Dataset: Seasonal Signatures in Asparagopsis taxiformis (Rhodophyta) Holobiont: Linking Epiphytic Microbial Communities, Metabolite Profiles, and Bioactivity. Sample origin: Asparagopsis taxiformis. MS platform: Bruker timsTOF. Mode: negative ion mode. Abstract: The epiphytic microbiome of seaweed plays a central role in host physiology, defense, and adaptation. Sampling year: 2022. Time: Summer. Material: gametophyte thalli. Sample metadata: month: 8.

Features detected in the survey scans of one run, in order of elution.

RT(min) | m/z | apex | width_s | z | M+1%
9.03 | 666.3038 | 1.3e3 | 21 | - | -
9.05 | 443.1412 | 1.2e3 | 11 | - | -
9.08 | 297.2440 | 1.9e3 | 82 | - | -
9.08 | 841.4803 | 1.6e3 | 42 | 1 | 80
9.11 | 627.4034 | 2.3e3 | 8 | - | -
9.11 | 238.9125 | 1.9e3 | 85 | - | -
9.11 | 241.0749 | 1.4e3 | 10 | - | -
9.17 | 349.2364 | 2.7e3 | 8 | - | -
9.23 | 815.5886 | 2.4e3 | 47 | - | -
9.23 | 580.4949 | 1.8e3 | 7 | - | -
9.23 | 469.2294 | 1.3e3 | 29 | - | -
9.29 | 221.1548 | 2.0e3 | 95 | - | -
9.29 | 127.0013 | 1.7e3 | 41 | - | -
9.32 | 840.4772 | 2.4e3 | 67 | - | -
9.32 | 596.4893 | 1.9e3 | 24 | - | -
9.32 | 804.5007 | 1.9e3 | 87 | - | -
9.32 | 448.3796 | 1.6e3 | 17 | - | -
9.32 | 345.2837 | 1.4e3 | 22 | - | -
9.32 | 816.5914 | 1.3e3 | 29 | - | -
9.35 | 864.5211 | 2.0e3 | 68 | - | -
9.38 | 299.0273 | 1.8e3 | 17 | - | -
9.45 | 555.3902 | 2.4e3 | 9 | - | -
9.45 | 590.3388 | 1.8e3 | 33 | - | -
9.45 | 997.4205 | 1.8e3 | 7 | - | -
9.48 | 652.2876 | 2.5e3 | 11 | - | -
9.51 | 305.2491 | 2.3e3 | 17 | - | -
9.51 | 704.5728 | 2.2e3 | 33 | - | -
9.51 | 488.2578 | 2.0e3 | 8 | - | -
9.51 | 448.2422 | 1.4e3 | 9 | - | -
9.51 | 563.2483 | 1.4e3 | 17 | - | -
9.54 | 1003.3781 | 2.2e3 | 21 | - | -
9.54 | 442.2656 | 1.5e3 | 33 | - | -
9.54 | 717.4727 | 1.4e3 | 39 | - | -
9.57 | 328.2862 | 2.2e3 | 9 | - | -
9.60 | 411.1697 | 2.1e3 | 156 | - | -
9.60 | 236.1058 | 1.4e3 | 45 | - | -
9.70 | 669.6200 | 1.4e3 | 8 | - | -
9.73 | 732.5918 | 1.3e3 | 17 | - | -
9.76 | 666.3028 | 2.8e3 | 19 | - | -
9.76 | 536.2949 | 2.3e3 | 15 | - | -
